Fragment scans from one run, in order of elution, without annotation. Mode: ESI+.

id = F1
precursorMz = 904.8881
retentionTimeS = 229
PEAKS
259.0927=2620
301.1044=1865
303.1703=1066
430.1394=3054
503.1945=1077
513.1766=1638
531.1921=4724
532.1924=1769
596.2156=1311
614.2264=6626
615.2347=2532
632.2394=2966
685.2712=10000
686.2720=2893
703.2797=4497
704.2869=1465
816.3633=7637
817.3727=3108
894.3477=6431
895.3503=3149
896.3394=1219
904.8859=1777

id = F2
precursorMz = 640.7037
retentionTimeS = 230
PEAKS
129.1026=1331
136.0754=2043
183.1515=1410
185.1649=10000
187.0718=2106
200.1018=1348
201.1238=2837
213.1581=6572
215.1392=3259
235.1063=1727
260.1082=1569
263.1340=3701
303.1619=1638
328.1794=2141
339.2360=2979
361.1559=1525
403.2016=1586
446.2413=1613
506.2404=1832
545.2356=1868
635.2849=4265
636.2775=1445

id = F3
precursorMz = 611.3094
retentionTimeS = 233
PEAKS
129.1032=1807
136.0797=1503
147.1099=1672
157.1322=1693
173.1271=4058
180.0960=945
185.1217=911
201.1233=3105
213.1218=1553
229.1511=953
234.1441=1489
235.1085=5815
236.1087=2612
260.1978=1799
263.1038=10000
264.1064=1038
265.0962=903
303.1715=2004
376.1814=6621
377.1838=1383
447.2237=1997
560.3455=1588

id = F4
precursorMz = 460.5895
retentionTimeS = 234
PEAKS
120.0816=6250
129.1024=3394
136.0391=1176
147.1110=1084
159.1124=2317
187.1079=1531
207.1114=10000
208.1140=1758
215.1404=1575
226.1171=1098
226.1519=1220
235.1067=4353
244.1291=2544
244.1655=6294
249.1217=2224
261.1578=1054
277.1168=2037
297.1535=900
315.1668=903
334.1377=1168
364.1472=1887
414.2296=1447

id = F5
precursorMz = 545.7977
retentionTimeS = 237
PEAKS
86.0981=6123
120.0821=2252
141.1038=1534
175.1194=4080
183.1133=4685
187.1408=2998
200.1401=3618
211.1085=5425
215.1367=1722
216.0952=3479
226.0836=2795
228.1327=10000
229.1366=1910
244.0931=4658
288.1997=1897
300.1573=1632
340.1478=2881
357.1751=3535
383.1895=5347
384.2624=1576
401.2838=5620
516.3105=4058

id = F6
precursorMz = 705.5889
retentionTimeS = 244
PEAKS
104.0529=1179
120.0823=1196
141.0682=1921
142.0697=1161
159.0774=4653
187.0717=10000
188.0702=1213
201.0889=1076
204.0873=1187
215.1012=1230
219.0804=1119
221.1292=1306
226.1536=1093
245.1212=1179
279.1256=1247
318.1067=1699
331.1642=3271
333.1883=1400
353.0968=1281
395.2404=1375
534.1929=1383
557.2833=1068

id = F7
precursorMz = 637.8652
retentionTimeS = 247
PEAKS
86.0971=897
136.0767=624
171.1480=704
199.1427=1060
199.1784=4023
200.1849=809
213.1590=695
227.1740=10000
228.1751=1783
263.1370=895
281.2181=434
312.2258=767
326.2421=4707
327.2454=1234
344.1780=523
362.2101=411
397.3193=478
425.3102=1527
426.3094=572
489.3012=616
560.3757=398
588.3761=566

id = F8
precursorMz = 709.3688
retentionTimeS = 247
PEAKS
101.0743=1234
120.0664=901
173.1268=883
175.1165=1167
177.0515=1186
180.1012=873
188.0520=920
214.1181=892
217.1091=977
217.1454=854
228.1309=901
259.1080=797
267.1490=740
267.1693=835
321.1237=835
344.1631=948
443.2259=920
445.2068=864
464.2650=1044
493.2193=778
706.3377=1091
709.3676=10000

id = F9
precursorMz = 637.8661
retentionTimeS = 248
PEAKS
86.0986=2004
130.0628=944
136.0788=1422
167.0654=1005
171.1473=1320
185.1254=1456
199.1795=6250
213.0847=964
213.1661=1094
227.1720=10000
228.1776=3440
229.1129=985
229.1512=1450
257.1437=999
263.1346=1840
281.2268=917
312.2273=930
326.2426=6846
327.2433=1984
425.3143=2278
588.3763=1053
635.3060=1074

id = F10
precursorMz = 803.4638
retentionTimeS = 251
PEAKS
120.0818=4470
171.1116=3538
185.0926=2837
187.1085=1591
189.1238=1809
213.1575=1743
270.1786=2510
279.1364=1991
280.1617=4363
298.1740=6201
299.1790=2371
318.1814=2808
332.1576=1598
397.2415=6318
398.2417=1554
445.2416=2072
486.2899=10000
487.2895=2305
567.3495=1794
597.3423=4543
615.3476=2349
633.3542=1976

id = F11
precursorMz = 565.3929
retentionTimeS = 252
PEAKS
116.0748=1095
136.0762=1283
149.0635=939
159.0883=1462
173.1271=833
175.0759=768
175.1183=833
180.1022=1790
201.1217=1332
211.1046=1030
211.1445=907
225.1069=874
229.1137=776
246.0723=939
246.0977=784
273.0616=817
331.1806=898
413.1627=776
484.3148=751
529.2733=850
563.3540=1201
565.3909=10000

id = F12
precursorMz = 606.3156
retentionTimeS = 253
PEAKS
86.0977=685
116.0726=528
120.0815=544
129.1354=477
175.1200=501
186.1165=496
205.1299=542
206.1166=10000
207.1184=848
229.1548=539
236.1276=1615
277.1898=7563
278.1931=1154
293.1830=531
368.2275=742
425.2465=648
440.2523=4480
441.2466=2197
442.2437=1011
458.2629=3877
459.2613=1293
606.3149=1309

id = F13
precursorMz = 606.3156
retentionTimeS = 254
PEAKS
86.0975=367
107.0497=458
110.0718=377
180.1042=512
199.1794=983
205.1358=493
206.1173=10000
207.1205=2588
211.1474=393
222.1128=417
229.1174=317
236.1283=569
277.1894=5381
278.1940=1500
293.1844=525
425.2526=336
440.2541=5034
441.2400=1514
442.2634=630
458.2634=3928
459.2720=814
606.3179=760

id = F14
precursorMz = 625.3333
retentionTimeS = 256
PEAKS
116.0697=290
128.0718=252
143.1178=462
201.1000=504
215.1375=306
229.0996=299
229.1562=313
235.1069=313
272.1610=332
286.1367=495
342.1786=316
357.1760=394
425.2360=262
441.2161=266
470.2510=266
540.0011=427
595.3417=295
600.3231=295
606.3201=507
622.0298=10000
623.0305=3669
623.3683=410

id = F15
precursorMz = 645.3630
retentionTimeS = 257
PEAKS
86.1020=806
136.0744=1016
171.1519=1247
180.1006=822
185.1678=1904
197.1261=889
199.1434=1262
199.1804=6714
200.1839=2122
213.1605=904
227.1750=10000
228.1767=2539
229.1458=844
313.2189=859
326.2408=5244
327.2476=2009
333.0589=2240
339.1772=859
397.3109=1561
425.3115=2053
532.7744=926
643.3074=851

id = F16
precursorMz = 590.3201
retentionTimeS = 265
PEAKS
277.1891=702
343.1635=10000
344.1694=4075
345.1728=375
424.2576=640
442.2673=397
466.2321=1187
467.2377=1576
468.2462=2378
469.2549=1807
470.2567=200
590.3190=530

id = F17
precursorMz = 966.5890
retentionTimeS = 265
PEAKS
201.1287=458
244.1596=643
245.1774=433
250.1172=544
328.1487=439
334.1708=514
353.2301=947
354.2279=767
442.1986=439
455.2382=576
513.3044=681
514.3110=773
577.9736=489
591.3256=885
593.3330=10000
594.3356=3193
595.3502=897
726.4210=470
749.3116=470
839.4888=526
839.5271=600
939.3283=532

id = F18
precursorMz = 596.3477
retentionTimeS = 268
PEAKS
110.0685=435
116.0750=626
166.0873=459
208.0619=773
241.1470=400
241.1962=400
326.1510=420
337.2529=424
343.1635=3015
344.1700=10000
345.1767=7485
346.1776=517
462.2660=983
463.2691=459
468.2484=1652
469.2570=1675
470.2654=4773
471.2667=1151
472.2827=408
593.3325=1559
594.3338=2087
596.3497=956

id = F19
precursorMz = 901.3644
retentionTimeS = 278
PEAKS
107.0833=418
120.0852=466
173.0904=732
177.0539=651
201.0809=442
205.1187=409
222.1293=461
229.1540=756
284.1465=442
291.1308=908
423.2140=632
436.1698=456
440.1836=447
443.2693=409
488.2425=547
500.2613=437
532.2706=418
535.1765=385
544.2641=380
589.2409=414
764.1210=475
901.3665=10000

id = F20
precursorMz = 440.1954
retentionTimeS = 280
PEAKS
121.1018=1110
137.0634=1973
145.0297=3284
146.0379=1373
170.1087=687
177.0528=10000
184.0466=759
217.1673=1038
228.0436=727
245.1736=791
250.1427=799
267.1681=2771
323.0884=1614
323.2029=687
325.0969=942
351.0823=1318
352.0823=1126
353.2443=1030
359.2180=983
361.2898=719
422.1548=1630
422.2047=823

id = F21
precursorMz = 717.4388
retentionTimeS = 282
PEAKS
86.0987=797
102.0606=788
116.0732=1276
159.0846=816
185.1622=769
186.1200=751
209.0803=807
214.1173=10000
215.1026=1323
215.1207=1069
229.1525=919
244.1649=769
263.1025=1125
299.2015=2646
310.1829=994
327.1996=4888
328.2111=994
442.2026=835
477.2806=751
505.2361=751
556.3039=788
715.3777=1135

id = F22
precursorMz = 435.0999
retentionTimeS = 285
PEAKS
81.0740=880
82.0673=725
127.0860=822
138.1291=890
193.1188=754
201.1319=687
228.0485=8125
228.1041=735
229.0549=10000
230.0573=2263
231.1748=687
232.0913=677
233.1353=696
242.0760=735
271.1921=861
276.1279=812
307.1413=725
308.1453=919
316.1533=919
349.1720=803
395.4319=716
433.1932=822

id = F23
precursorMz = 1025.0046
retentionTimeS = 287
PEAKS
175.1174=1025
232.1398=3860
256.1288=2073
436.2199=993
442.2755=6958
443.2772=2922
454.2307=1295
535.2836=7266
536.2985=1652
537.2947=953
553.2968=10000
554.3015=3701
571.3215=1160
700.3706=2629
701.3481=1183
801.3782=1398
847.4212=1128
872.4033=2208
873.4127=1406
973.4679=1620
974.4806=969
1024.9980=1359

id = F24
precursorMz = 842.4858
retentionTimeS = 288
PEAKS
116.0673=1266
147.1116=2103
161.0917=811
171.1123=1351
213.1200=903
240.0878=837
260.1933=844
272.1241=4688
273.1242=1173
314.1671=3618
315.1733=1437
331.1944=3223
332.1948=1180
371.1924=956
399.1920=1002
407.2704=2419
442.2288=10000
443.2207=2043
443.2607=1088
472.2524=897
577.3545=923
842.4937=2532

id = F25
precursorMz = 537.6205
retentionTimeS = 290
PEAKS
116.0728=687
125.0934=708
129.1044=1348
136.0756=2306
141.1005=594
170.0958=635
171.0785=958
175.1182=755
183.1124=1375
201.1215=10000
213.1369=724
217.0781=1171
229.1128=3389
251.1029=1276
260.1419=599
279.0926=1265
330.1577=755
380.1427=1556
405.2090=1109
463.2686=724
518.2891=1249
535.3224=620

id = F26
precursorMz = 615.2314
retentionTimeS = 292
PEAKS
145.0264=1421
148.0029=1162
149.0570=1088
177.0543=10000
178.0607=1029
180.1018=3582
181.1010=999
228.0921=784
256.0575=762
281.1324=1169
319.2371=1125
322.1837=710
323.0951=718
337.2469=2605
338.2576=911
355.2466=1014
422.1608=1332
439.1842=2554
440.1864=1259
462.2665=4797
463.2658=1725
480.2838=1539

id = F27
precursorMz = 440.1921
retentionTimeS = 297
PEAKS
117.0321=503
126.0242=202
145.0285=3066
145.0982=202
146.0298=295
177.0539=10000
178.0570=1087
201.0542=201
243.2093=613
245.1043=248
245.1537=202
265.1548=240
292.1294=256
307.0926=1040
325.1043=2400
326.1178=476
351.0883=1044
385.2381=230
387.2557=513
422.1587=238

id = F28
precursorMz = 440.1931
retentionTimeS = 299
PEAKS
117.0318=285
131.0849=430
137.0992=204
145.0267=1750
146.0285=359
161.1368=226
163.0388=254
177.0534=10000
178.0587=908
229.1949=271
247.1999=202
307.0923=214
308.0639=397
309.0721=204
325.1056=1055
351.0912=905
371.2591=292
421.3011=565
422.1584=242

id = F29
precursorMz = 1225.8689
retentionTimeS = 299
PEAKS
355.2608=3130
356.2650=850
373.2713=10000
374.2732=2502
375.2779=374
391.2813=4089
392.2859=1310
409.2937=1240
410.2959=413
817.5829=2380
818.5869=1246
819.5886=286

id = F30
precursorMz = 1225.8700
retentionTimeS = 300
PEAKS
355.2614=1515
356.2622=384
373.2720=5122
374.2753=1340
391.2818=3550
392.2849=1128
409.2914=1884
410.2953=332
799.5739=274
817.5803=10000
818.5843=5522
819.5888=1433
820.5794=309

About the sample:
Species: Mus musculus
Instrument: maXis 4G
Study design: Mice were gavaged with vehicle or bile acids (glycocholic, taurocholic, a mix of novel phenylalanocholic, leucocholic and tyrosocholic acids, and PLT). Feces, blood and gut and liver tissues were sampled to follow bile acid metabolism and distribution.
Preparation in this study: Samples extracted with methanol-water (7:3) with sulfadimethoxine internal standard; reverse phase C18 LC-MS on a maXis qTOF, positive electrospray.
Sample: extract: methanol-water (7:3); treatment: glycocholic acid gavage; material: colon
Title: Bile acids gavage experiment
Keywords: bile acids, mice
